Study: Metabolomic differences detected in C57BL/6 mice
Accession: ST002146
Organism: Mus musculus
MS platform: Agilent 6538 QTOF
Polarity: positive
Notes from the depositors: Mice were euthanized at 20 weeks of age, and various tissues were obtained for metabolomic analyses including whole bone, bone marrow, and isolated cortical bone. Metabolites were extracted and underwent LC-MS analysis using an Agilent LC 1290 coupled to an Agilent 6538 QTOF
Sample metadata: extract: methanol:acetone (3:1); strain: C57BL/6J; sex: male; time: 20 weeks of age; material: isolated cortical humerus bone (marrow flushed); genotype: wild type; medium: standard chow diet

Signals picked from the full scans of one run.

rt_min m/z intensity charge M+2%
6.09 784.574 2.5e4 1 -
6.09 786.592 2.4e4 1 28
6.09 516.775 1.8e4 2 -
6.09 524.265 1.1e4 2 -
6.11 780.546 1.5e4 1 -
6.13 758.560 7.5e4 1 -
6.13 760.572 5.2e4 1 16
6.13 478.320 1.1e4 - -
6.15 138.101 7.2e4 - -
6.15 732.542 1.7e4 1 -
6.15 756.540 1.3e4 1 -
6.15 744.582 1.2e4 1 -
6.18 734.557 3.6e4 1 10
6.20 720.580 1.3e4 1 -
6.20 570.272 1.3e4 - -
6.22 220.059 1.2e4 - -
6.29 538.293 3.4e4 2 -
6.29 546.279 1.0e4 2 -
6.34 526.306 1.1e4 1 -
6.47 230.092 3.0e4 1 -
6.47 186.100 2.7e4 1 -
6.50 210.013 1.2e4 - -
6.52 560.300 3.2e4 2 -
6.63 133.924 1.9e4 - -
6.63 278.074 1.3e4 1 -
6.63 344.158 1.3e4 1 -
6.63 366.137 1.2e4 1 -
6.65 124.963 2.0e4 - -
6.65 118.907 1.1e4 - -
6.65 358.136 1.1e4 - -
6.70 286.117 2.0e4 1 -
6.70 703.569 2.0e4 1 14
6.70 242.126 2.0e4 - -
6.70 203.145 1.4e4 1 -
6.70 221.030 1.3e4 1 -
6.72 582.319 2.5e4 2 -
6.72 183.052 1.2e4 - -
6.74 100.953 3.8e4 - -
6.74 131.927 3.6e4 - -
6.74 308.096 3.0e4 - -
6.77 276.094 2.5e4 1 -
6.79 200.079 1.1e4 - -
6.88 480.338 1.4e4 1 -
6.93 568.330 7.2e5 1 -
6.93 590.311 2.1e5 1 12
6.93 570.346 7.3e4 1 9
6.93 303.643 4.1e4 2 -
6.93 362.109 2.3e4 1 -
6.93 606.286 2.2e4 1 -
6.93 604.326 1.9e4 2 -
6.93 311.628 1.3e4 2 -
6.93 302.620 1.1e4 - -
6.95 524.361 1.3e5 1 5
6.95 544.330 1.3e5 1 -
6.95 546.344 5.4e4 1 -
6.95 566.317 3.0e4 1 -
6.95 184.070 1.8e4 - -
6.95 240.095 1.6e4 - -
6.95 281.658 1.2e4 2 -
6.95 548.362 1.0e4 - -
6.97 522.348 1.2e5 1 -
6.99 312.021 2.8e4 - -
6.99 175.113 2.0e4 - -
7.02 496.331 6.4e5 1 5
7.02 518.318 2.2e5 1 -
7.02 520.331 1.7e5 1 -
7.02 104.104 9.8e4 1 -
7.02 542.311 5.4e4 1 -
7.02 138.101 3.6e4 - -
7.02 534.291 2.2e4 1 19
7.02 148.529 1.7e4 - -
7.02 279.642 1.3e4 2 -
7.02 111.510 1.2e4 - -
7.04 267.642 5.9e4 2 -
7.04 314.027 1.2e4 - -
7.04 516.301 1.2e4 1 -
7.04 580.281 9.9e3 1 -
7.06 494.319 3.3e4 1 -
7.11 508.366 2.8e4 1 -
7.11 154.129 2.1e4 1 -
7.11 468.303 1.6e4 1 -
7.13 220.100 4.7e4 1 -
7.13 417.216 1.9e4 1 -
7.13 198.121 1.7e4 1 -
7.13 626.342 1.3e4 2 -
7.15 482.353 6.6e4 1 -
7.15 504.336 1.8e4 1 -
7.15 236.076 1.0e4 - -
7.15 506.353 9.9e3 - -
7.18 260.650 1.3e4 - -
7.24 146.064 1.5e4 - -
7.38 175.113 1.0e4 - -
7.43 110.067 1.3e5 1 -
7.47 241.125 4.0e4 - -
7.56 156.074 2.6e4 - -
7.56 170.087 1.7e4 - -
7.56 147.108 1.1e4 - -
7.61 109.073 4.2e4 - -
7.61 130.084 2.1e4 - -
7.70 138.097 2.9e4 - -
7.70 168.111 1.1e4 - -
7.81 188.914 1.2e4 - -
7.95 238.997 1.1e4 - -
8.22 138.097 2.4e4 - -
8.22 113.961 1.2e4 - -
8.33 122.961 7.8e4 - -
8.36 109.940 8.3e4 - -
8.77 138.101 2.4e4 - -
8.95 138.097 2.1e4 - -
9.20 138.097 2.0e4 - -
9.22 138.101 2.2e4 - -
9.24 104.104 1.0e5 1 -
9.24 258.107 3.9e4 1 -
9.24 280.084 2.8e4 - -
9.26 118.919 1.1e4 - -
9.29 280.090 2.4e4 1 -
10.40 138.101 1.5e4 - -
10.65 101.948 5.2e4 - -
10.88 138.101 1.5e4 - -
11.13 185.095 1.2e4 1 -
11.26 138.097 1.4e4 - -
11.56 124.086 1.6e5 - -
11.65 124.082 1.6e5 - -
11.65 138.101 1.2e4 - -
12.15 124.082 1.4e5 - -
12.83 124.086 1.3e5 - -
13.56 124.086 1.1e5 - -
14.53 104.005 1.1e4 - -
16.92 124.086 4.8e4 - -
17.26 113.006 1.0e4 - -
17.44 106.001 6.9e4 - -
18.01 124.082 2.9e4 - -
18.16 194.932 1.0e4 - -
18.53 124.082 2.3e4 - -
18.91 131.999 2.1e4 - -
18.94 109.940 1.1e5 - -
19.03 122.961 1.0e5 1 -
19.05 124.082 2.0e4 - -
19.12 104.005 3.0e4 - -
19.12 141.953 9.9e3 - -
19.14 112.954 1.4e4 - -
19.44 113.961 1.5e4 - -
20.18 124.086 1.7e4 - -
20.46 124.082 1.8e4 - -
22.09 107.965 5.2e4 - -
22.16 147.087 1.2e4 - -
22.18 124.082 1.8e6 1 -
22.21 138.097 2.1e5 1 1
22.23 152.115 2.9e4 1 -
22.25 166.128 2.2e4 - -
22.39 217.097 1.2e4 - -
22.39 139.100 1.2e4 - -
22.43 243.936 1.2e4 - -
22.55 284.326 1.6e4 1 -
22.75 104.104 1.0e4 - -
22.77 217.103 1.1e4 - -
22.84 200.950 1.2e4 - -
22.86 216.918 2.5e4 - -
22.86 137.106 1.8e4 - -
22.98 217.097 1.2e4 - -
23.02 362.924 1.6e4 - -
23.36 138.101 5.1e4 - -
23.48 362.924 1.9e4 1 -
24.38 138.101 2.5e4 - -
24.48 362.917 1.3e4 - -
